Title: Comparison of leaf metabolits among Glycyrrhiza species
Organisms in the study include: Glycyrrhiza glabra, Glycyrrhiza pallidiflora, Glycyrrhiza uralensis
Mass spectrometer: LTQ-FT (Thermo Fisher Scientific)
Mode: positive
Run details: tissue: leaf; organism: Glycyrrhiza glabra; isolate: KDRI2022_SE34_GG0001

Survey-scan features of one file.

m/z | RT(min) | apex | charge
395.059 | 18.92 | 7.8e4 | 1
390.103 | 18.92 | 4.0e4 | -
307.081 | 19.03 | 4.2e4 | -
899.204 | 19.06 | 3.5e4 | 1
380.032 | 19.12 | 4.5e4 | 1
377.042 | 19.12 | 3.1e4 | -
309.998 | 19.17 | 3.6e4 | 1
235.181 | 19.20 | 8.1e4 | 1
307.081 | 19.22 | 9.0e4 | 1
379.064 | 19.22 | 3.5e4 | -
705.201 | 19.22 | 3.3e4 | 1
595.145 | 19.27 | 9.0e4 | 1
325.089 | 19.27 | 2.7e4 | -
322.081 | 19.30 | 3.9e4 | 2
380.032 | 19.34 | 4.3e4 | -
622.235 | 19.38 | 1.2e5 | 1
473.131 | 19.38 | 7.7e4 | 2
303.101 | 19.38 | 4.2e4 | 1
689.161 | 19.38 | 3.3e4 | 1
303.111 | 19.38 | 2.5e4 | -
624.182 | 19.42 | 5.5e4 | 2
322.081 | 19.42 | 5.0e4 | 2
775.232 | 19.42 | 3.3e4 | 2
376.040 | 19.46 | 1.2e5 | -
380.032 | 19.58 | 4.4e4 | 1
376.035 | 19.58 | 2.6e4 | -
342.176 | 19.61 | 8.8e4 | 1
1124.683 | 19.61 | 4.3e4 | -
347.131 | 19.68 | 1.3e5 | -
730.256 | 19.68 | 3.0e4 | 1
899.205 | 19.87 | 9.5e4 | 1
380.032 | 19.87 | 4.4e4 | -
235.181 | 20.04 | 8.3e4 | 1
374.108 | 20.04 | 3.8e4 | -
379.064 | 20.04 | 2.9e4 | 1
595.145 | 20.06 | 6.8e4 | 1
629.172 | 20.21 | 4.6e4 | 1
235.181 | 20.24 | 8.9e4 | -
308.001 | 20.24 | 4.5e4 | -
374.108 | 20.24 | 4.0e4 | -
377.042 | 20.24 | 2.8e4 | 1
235.181 | 20.44 | 6.4e4 | -
380.032 | 20.47 | 4.1e4 | -
309.998 | 20.47 | 3.6e4 | -
395.059 | 20.49 | 6.3e4 | 1
390.103 | 20.49 | 3.6e4 | 1
377.042 | 20.49 | 2.7e4 | -
309.998 | 20.58 | 3.6e4 | -
378.026 | 20.58 | 3.1e4 | -
378.035 | 20.60 | 1.4e5 | 1
1123.679 | 20.60 | 6.5e4 | -
406.164 | 20.72 | 4.3e4 | 1
505.218 | 20.74 | 4.5e4 | -
577.167 | 20.77 | 1.4e5 | 1
577.144 | 20.77 | 3.2e4 | -
632.750 | 20.80 | 5.4e4 | 2
246.124 | 20.82 | 1.4e5 | 1
246.120 | 20.82 | 3.5e4 | -
246.122 | 20.82 | 3.3e4 | -
817.368 | 20.84 | 8.1e4 | 2
410.186 | 20.84 | 3.8e4 | -
204.591 | 20.84 | 2.7e4 | -
651.224 | 20.84 | 2.5e4 | -
206.101 | 20.86 | 1.0e5 | -
409.193 | 20.86 | 9.2e4 | 1
632.250 | 20.86 | 5.9e4 | 2
309.998 | 20.86 | 3.8e4 | -
453.296 | 20.86 | 3.2e4 | -
205.099 | 20.89 | 1.0e5 | 1
380.032 | 20.89 | 4.7e4 | -
810.902 | 20.89 | 3.2e4 | 2
247.127 | 20.89 | 2.9e4 | -
530.206 | 20.89 | 2.9e4 | -
829.268 | 20.89 | 2.7e4 | 1
1087.299 | 20.91 | 1.3e5 | 1
561.172 | 20.91 | 7.3e4 | 1
811.257 | 20.91 | 5.8e4 | 1
573.244 | 20.94 | 4.0e4 | 1
591.182 | 20.96 | 2.6e4 | -
235.181 | 21.07 | 8.5e4 | -
649.297 | 21.07 | 8.4e4 | 1
652.119 | 21.07 | 5.0e4 | 1
449.084 | 21.07 | 3.4e4 | 2
467.188 | 21.09 | 6.9e4 | -
592.119 | 21.09 | 5.5e4 | 2
897.163 | 21.09 | 4.9e4 | 1
617.110 | 21.09 | 3.7e4 | 1
462.234 | 21.21 | 1.3e5 | 1
452.170 | 21.21 | 3.8e4 | -
462.219 | 21.21 | 2.5e4 | 1
883.191 | 21.24 | 5.9e4 | 1
905.192 | 21.24 | 3.4e4 | 1
448.194 | 21.27 | 7.1e4 | 1
380.032 | 21.27 | 5.5e4 | -
883.158 | 21.27 | 4.4e4 | 1
789.210 | 21.30 | 1.3e5 | 1
308.001 | 21.30 | 5.2e4 | -
361.111 | 21.30 | 4.9e4 | -
379.064 | 21.30 | 4.5e4 | 1
811.192 | 21.30 | 3.6e4 | 1
357.082 | 21.30 | 3.1e4 | -
789.168 | 21.30 | 3.0e4 | 1
374.108 | 21.30 | 2.9e4 | -
789.195 | 21.30 | 2.6e4 | 1
309.998 | 21.33 | 4.4e4 | 1
235.181 | 21.40 | 1.0e5 | 1
235.177 | 21.40 | 5.4e4 | -
452.170 | 21.40 | 5.2e4 | 1
380.032 | 21.49 | 4.9e4 | -
327.108 | 21.49 | 3.0e4 | 1
737.161 | 21.55 | 6.1e4 | 1
568.297 | 21.58 | 2.9e4 | 1
573.252 | 21.58 | 2.8e4 | -
235.181 | 21.66 | 9.5e4 | -
331.103 | 21.66 | 6.3e4 | 1
380.032 | 21.66 | 5.2e4 | 1
235.178 | 21.66 | 4.4e4 | -
324.077 | 21.71 | 3.4e4 | -
351.105 | 21.71 | 2.8e4 | -
639.124 | 21.73 | 2.9e4 | 1
618.203 | 21.76 | 8.8e4 | 1
235.181 | 21.78 | 8.1e4 | -
624.162 | 21.83 | 6.8e4 | 1
377.042 | 21.83 | 3.9e4 | -
646.235 | 21.83 | 2.8e4 | 1
921.229 | 21.83 | 2.7e4 | 1
346.142 | 21.83 | 2.6e4 | -
600.139 | 21.83 | 2.5e4 | 1
318.119 | 21.85 | 1.3e5 | 1
346.150 | 21.85 | 1.0e5 | 1
323.067 | 21.85 | 6.2e4 | -
351.105 | 21.85 | 3.8e4 | 1
318.111 | 21.85 | 3.3e4 | -
623.149 | 21.85 | 3.2e4 | 1
924.294 | 21.85 | 3.1e4 | 1
651.190 | 21.85 | 3.1e4 | 1
323.071 | 21.85 | 2.9e4 | -
909.367 | 21.85 | 2.7e4 | -
599.161 | 21.90 | 6.8e4 | 1
623.132 | 21.90 | 3.9e4 | -
901.218 | 21.92 | 8.7e4 | 1
896.263 | 21.92 | 8.3e4 | 1
621.143 | 21.92 | 3.5e4 | -
289.575 | 21.92 | 2.7e4 | 2
579.127 | 21.94 | 1.1e5 | 1
235.180 | 21.94 | 9.1e4 | 1
308.001 | 21.94 | 4.7e4 | -
1174.320 | 21.94 | 2.6e4 | 1
601.132 | 21.97 | 4.0e4 | 1
1171.273 | 21.99 | 3.4e4 | 1
679.149 | 21.99 | 2.8e4 | -
429.210 | 22.09 | 8.2e4 | -
424.254 | 22.09 | 7.1e4 | -
595.166 | 22.15 | 6.9e4 | 1
991.235 | 22.15 | 5.8e4 | 1
727.209 | 22.15 | 2.9e4 | 1
613.152 | 22.19 | 7.0e4 | 1
613.167 | 22.19 | 4.4e4 | 1
986.279 | 22.19 | 4.4e4 | 1
635.132 | 22.19 | 2.8e4 | 1
504.103 | 22.19 | 2.7e4 | -
613.189 | 22.19 | 2.7e4 | -
374.108 | 22.29 | 1.1e5 | 1
379.064 | 22.29 | 1.0e5 | -
735.139 | 22.29 | 9.7e4 | 1
235.181 | 22.29 | 9.6e4 | -
730.184 | 22.29 | 6.4e4 | 1
357.082 | 22.29 | 4.4e4 | -
380.032 | 22.32 | 5.3e4 | -
377.042 | 22.32 | 4.0e4 | -
883.210 | 22.39 | 1.2e5 | 1
374.109 | 22.46 | 5.9e4 | -
317.122 | 22.49 | 5.1e4 | -
235.181 | 22.54 | 1.2e5 | -
317.121 | 22.54 | 7.0e4 | -
811.419 | 22.54 | 5.4e4 | -
312.165 | 22.54 | 4.9e4 | 1
611.161 | 22.54 | 3.1e4 | 1
810.373 | 22.54 | 2.6e4 | -
467.119 | 22.57 | 5.7e4 | 1
308.001 | 22.57 | 5.3e4 | 1
373.183 | 22.57 | 2.6e4 | -
414.197 | 22.67 | 8.7e4 | 1
419.153 | 22.71 | 1.1e5 | -
411.199 | 22.75 | 7.1e4 | -
406.244 | 22.75 | 4.8e4 | -
398.202 | 22.79 | 2.9e4 | -
387.098 | 22.87 | 3.0e4 | -
426.597 | 22.90 | 4.5e4 | 2
795.155 | 22.93 | 8.2e4 | 1
795.182 | 22.93 | 6.7e4 | 1
387.109 | 22.93 | 4.4e4 | -
386.608 | 22.93 | 3.8e4 | 1
386.604 | 22.93 | 3.4e4 | 1
970.244 | 22.93 | 3.3e4 | 2
235.181 | 22.96 | 9.9e4 | -
584.140 | 22.96 | 8.3e4 | 2
386.597 | 22.96 | 6.1e4 | 1
380.032 | 22.96 | 5.7e4 | -
792.189 | 22.96 | 4.5e4 | 2
